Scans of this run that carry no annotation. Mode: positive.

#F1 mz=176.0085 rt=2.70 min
97.9949 68
107.0003 544
116.0055 999
125.0106 69
137.0016 83
146.0069 127

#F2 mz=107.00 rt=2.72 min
76.9989 432
79.0218 83
79.0548 192
86.0041 999
95.0093 203
107.0002 46

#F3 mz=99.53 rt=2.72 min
76.9988 481
77.9969 69
79.0219 77
80.9456 63
81.0704 224
86.0041 999
87.0019 121
87.9999 76
88.0051 94
95.0092 255

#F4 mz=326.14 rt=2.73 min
175.0726 999
176.0804 554
177.0883 542
308.1252 109
326.1358 614

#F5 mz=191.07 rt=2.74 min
116.9663 50
139.9821 114
146.0460 10
154.9692 16
167.9770 234
174.0406 11
191.0675 999

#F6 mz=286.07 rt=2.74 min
134.0601 133
142.0177 77
160.0283 84
175.0724 154
176.0803 108
191.0585 79
195.0610 124
200.0635 164
204.0663 482
207.0609 105
211.0558 129
213.0714 306
216.0659 831
220.0610 271
224.0628 74
225.0714 999
233.0694 65
234.0772 480

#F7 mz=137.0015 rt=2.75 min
76.9988 116
86.0041 253
95.0093 65
97.9948 41
107.0003 378
116.0054 999
125.0106 68

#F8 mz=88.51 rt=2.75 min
76.9989 454
79.0218 91
86.0041 999

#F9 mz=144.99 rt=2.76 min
79.0218 814
84.9602 58
104.0089 57
105.9812 61
114.9864 847
116.9093 54
121.9663 510
122.0193 999
123.9915 659
134.9196 457

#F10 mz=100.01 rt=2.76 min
76.9989 424
79.0218 97
83.0861 82
86.0041 999
88.0004 90
95.0093 241

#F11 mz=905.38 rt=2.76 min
134.0599 151
175.0725 131
308.1251 999
309.1283 60

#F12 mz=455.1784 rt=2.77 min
134.0600 217
175.0725 176
308.1251 999

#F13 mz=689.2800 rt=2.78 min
147.0917 340
216.9863 57
234.9977 999
456.7249 53
467.7154 257
468.2145 53
476.7167 56
507.6975 82
510.2362 210
510.7356 76
516.6988 119
573.7197 185

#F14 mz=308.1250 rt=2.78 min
134.0600 729
175.0726 999
308.1251 163

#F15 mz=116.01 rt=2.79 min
75.0267 473
76.9988 456
79.0218 130
86.0041 999
88.0760 52
93.0372 326
95.0093 362
107.0003 326
108.9952 61

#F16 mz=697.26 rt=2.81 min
112.0759 160
147.0918 153
341.0888 71
411.1602 64
419.6607 266
420.1652 723
449.1869 180
475.6977 428
476.1910 308
484.7028 872
485.2022 118
513.7197 295
524.6860 999
525.1871 281
646.2302 184
646.7298 123
654.7459 421
655.2441 108

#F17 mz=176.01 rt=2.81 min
97.9949 52
107.0003 549
116.0055 999
125.0106 70
137.0017 91
146.0069 130

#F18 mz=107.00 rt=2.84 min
76.9989 458
79.0218 95
79.0548 211
86.0041 999
95.0093 192

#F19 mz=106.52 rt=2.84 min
76.9988 522
79.0217 84
79.0548 165
86.0041 999
95.0092 240

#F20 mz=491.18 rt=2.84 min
147.0916 999
411.1573 68
419.6622 66
420.1634 80
475.6983 162
476.1960 82
484.7051 109

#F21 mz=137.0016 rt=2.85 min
76.9988 108
86.0041 249
95.0093 62
107.0003 350
116.0055 999
125.0107 78

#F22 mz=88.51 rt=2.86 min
76.9989 480
79.0218 82
86.0041 999

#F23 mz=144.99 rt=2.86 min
79.0218 818
97.0082 58
103.9560 92
114.9864 796
116.9092 74
121.9663 588
122.0194 999
123.9916 665
134.9198 403

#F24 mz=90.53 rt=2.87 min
76.9988 528
77.9883 51
78.9955 177
79.0182 419
79.0222 63
86.0040 999
86.9450 41
87.0047 56
88.0000 348
88.0050 500

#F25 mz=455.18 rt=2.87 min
134.0600 218
175.0726 170
308.1251 999

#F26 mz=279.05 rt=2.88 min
76.0221 73
107.9939 42
116.0167 183
118.0323 135
122.0271 999
131.9936 107
146.0269 252
149.0232 291
162.0218 374
164.0374 866
177.9990 154

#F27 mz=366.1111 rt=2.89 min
113.0348 133
114.0374 110
160.0426 999

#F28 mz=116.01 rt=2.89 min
75.0267 566
76.9988 522
79.0218 84
86.0041 999
88.0761 79
93.0371 452
95.0093 299
97.9944 45
107.0003 401
108.9951 55

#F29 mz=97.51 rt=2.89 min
76.9988 515
79.0218 95
86.0041 999
95.0092 236

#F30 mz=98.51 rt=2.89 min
76.9989 470
79.0217 82
80.9456 57
81.0705 52
86.0041 999
87.0045 106
95.0092 232

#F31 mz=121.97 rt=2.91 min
80.9456 880
98.9560 220
116.9664 999

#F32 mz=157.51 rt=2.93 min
79.0218 999
107.0002 148
116.0054 519
125.0106 50

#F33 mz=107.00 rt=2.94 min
76.9989 486
79.0219 85
79.0548 202
86.0041 999
95.0093 226

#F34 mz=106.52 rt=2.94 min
76.9989 406
79.0218 77
79.0548 161
86.0041 999
95.0093 235

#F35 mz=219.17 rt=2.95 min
84.0448 41
155.0678 41
159.0065 999
195.9435 49
203.1428 400

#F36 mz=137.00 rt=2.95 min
76.9988 151
86.0041 290
95.0093 47
97.9949 60
107.0003 591
116.0055 999
125.0106 48

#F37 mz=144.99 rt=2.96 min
79.0218 812
97.0080 57
103.9559 98
104.0089 61
114.9863 665
116.9095 62
121.9663 707
122.0194 999
123.9915 721
134.9198 361

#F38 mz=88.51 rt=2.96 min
76.9988 453
79.0218 87
86.0040 999

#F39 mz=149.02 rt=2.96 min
79.0217 10
79.9491 22
80.9457 31
93.0703 7
98.9559 11
108.0165 37
115.9701 37
116.9664 140
118.9900 9
121.0286 144
121.9663 21
131.0491 9
138.0183 7
138.9859 25
139.0091 20
146.9590 10
149.0233 999

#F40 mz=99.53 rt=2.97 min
76.9989 420
77.9970 44
79.0218 82
80.9456 53
81.0705 179
86.0041 999
87.0018 123
88.0002 59
88.0051 72
95.0093 224

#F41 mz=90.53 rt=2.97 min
76.9988 400
77.9887 52
78.9952 77
79.0183 488
86.0041 999
88.0004 139
88.0048 589

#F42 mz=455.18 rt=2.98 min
134.0600 207
175.0725 172
308.1250 999

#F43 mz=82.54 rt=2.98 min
80.0351 999

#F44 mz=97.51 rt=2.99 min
76.9989 382
79.0218 76
86.0041 999
95.0093 289

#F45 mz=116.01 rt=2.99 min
75.0267 514
76.9989 511
79.0218 117
86.0041 999
93.0370 484
95.0092 298
107.0002 443

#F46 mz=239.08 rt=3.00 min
85.0112 102
87.0268 697
102.0376 436
115.0215 226
120.0810 261
121.0888 99
131.0162 193
136.0757 166
148.0427 235
149.0710 999
149.0833 132
150.0912 233
162.0784 153
168.1018 558
176.9690 125
178.9656 749
179.0273 775
182.0632 484

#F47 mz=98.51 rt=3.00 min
76.9989 460
79.0218 84
80.9456 49
81.0704 52
86.0041 999
87.0044 107
95.0093 206

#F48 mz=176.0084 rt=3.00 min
107.0003 305
116.0055 999
125.0106 111
137.0016 67
146.0069 146

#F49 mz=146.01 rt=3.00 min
86.0041 54
87.0446 58
107.0002 301
116.0055 999
125.0107 82

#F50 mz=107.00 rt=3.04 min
76.9988 436
79.0218 89
79.0548 221
86.0041 999
95.0093 214

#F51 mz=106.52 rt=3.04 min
76.9989 433
79.0218 88
79.0549 156
86.0041 999
95.0093 240

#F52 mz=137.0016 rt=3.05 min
76.9988 115
86.0041 265
95.0093 59
107.0003 377
116.0054 999
125.0106 69

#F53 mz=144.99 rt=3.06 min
79.0218 809
103.9559 89
104.0090 72
114.9863 775
121.9663 839
122.0194 999
123.9915 727
134.9198 401

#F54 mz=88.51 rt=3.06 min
76.9988 478
79.0218 90
86.0041 999

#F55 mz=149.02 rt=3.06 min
79.0219 9
79.9493 7
80.9456 28
93.0705 9
98.9563 7
103.0411 6
108.0170 43
115.9700 51
116.9663 132
118.9904 7
121.0286 140
121.1009 7
121.9666 20
130.9663 8
131.0493 10
138.9857 9
139.0089 23
149.0233 999

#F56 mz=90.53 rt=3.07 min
76.9990 467
77.9882 57
78.9954 82
79.0181 532
86.0041 999
88.0004 261
88.0050 510
88.0237 111

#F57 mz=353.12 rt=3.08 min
87.0268 307
107.0492 269
114.0378 181
115.0215 74
122.0605 166
160.0426 584
189.0691 999
191.0820 63
209.0384 61
215.0487 69
217.0605 60
229.0642 135
243.0435 127
255.0435 427
311.1025 185
323.1046 278
332.1068 60
349.0852 734

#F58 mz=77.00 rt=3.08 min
76.9988 999

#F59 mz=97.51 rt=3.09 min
76.9989 398
79.0218 90
86.0041 999
95.0093 277

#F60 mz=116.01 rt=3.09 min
75.0267 371
76.9989 388
79.0218 84
86.0041 999
93.0370 340
95.0093 225
107.0002 465

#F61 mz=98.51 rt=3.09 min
76.9989 480
79.0218 68
81.0704 50
86.0041 999
87.0045 96
95.0093 224

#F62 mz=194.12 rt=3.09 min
79.0547 27
91.0546 167
107.0492 27
122.0602 82
134.0601 33
135.0441 258
141.9698 26
152.0705 553
170.9729 46
194.1171 999

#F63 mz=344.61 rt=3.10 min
87.0268 344
107.0492 381
114.0376 225
115.0212 53
122.0602 155
126.0376 57
128.0533 46
160.0427 505
174.0581 60
187.0528 48
189.0690 999
191.0814 135
201.0690 49
209.0374 55
215.0490 51
243.0433 153
255.0434 418
323.1049 323

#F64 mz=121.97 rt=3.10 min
80.9456 926
98.9560 210
116.9664 999

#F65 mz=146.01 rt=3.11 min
86.0041 79
87.0445 62
107.0003 361
116.0055 999
125.0107 109

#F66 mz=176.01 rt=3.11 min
97.9948 59
107.0003 542
116.0055 999
125.0107 62
137.0017 95
146.0069 144

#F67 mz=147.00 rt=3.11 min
76.9988 59
78.0143 42
79.0218 155
84.9601 67
91.0552 47
107.0005 287
107.9978 495
108.9938 57
116.0055 609
116.9651 41
117.0030 999
119.0012 62
119.0860 66
123.9645 645
123.9914 72
124.0152 181
137.0119 590

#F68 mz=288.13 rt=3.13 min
97.0652 999
128.0529 86
130.0685 140
146.0633 467
174.0585 41
192.0687 243

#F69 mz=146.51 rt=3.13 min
76.9988 52
79.0217 43
86.0040 106
87.0444 72
107.0002 467
116.0054 999
117.0029 81
123.9643 96
125.0105 75
137.0117 83

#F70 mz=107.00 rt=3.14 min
76.9988 465
79.0218 88
79.0548 207
86.0041 999
95.0093 208

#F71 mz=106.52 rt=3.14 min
76.9988 519
79.0218 78
79.0548 163
86.0041 999
95.0093 221

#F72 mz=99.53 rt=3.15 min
76.9988 420
77.9967 61
79.0218 86
79.0548 41
81.0704 180
86.0041 999
87.0019 125
88.0004 71
88.0048 82
95.0093 267

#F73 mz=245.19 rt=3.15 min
81.0704 48
100.1124 176
166.9665 43
184.9771 41
215.1773 999

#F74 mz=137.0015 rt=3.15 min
76.9988 115
86.0041 277
95.0093 60
107.0003 365
116.0055 999
125.0106 67

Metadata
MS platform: Q Exactive
Study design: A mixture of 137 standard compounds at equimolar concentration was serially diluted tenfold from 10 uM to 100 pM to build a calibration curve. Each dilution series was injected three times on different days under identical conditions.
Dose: 10 uM
Method: Q Exactive
Run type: standard
Material: mixture of 137 standard compounds
Data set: 137 Standarts QE No Background
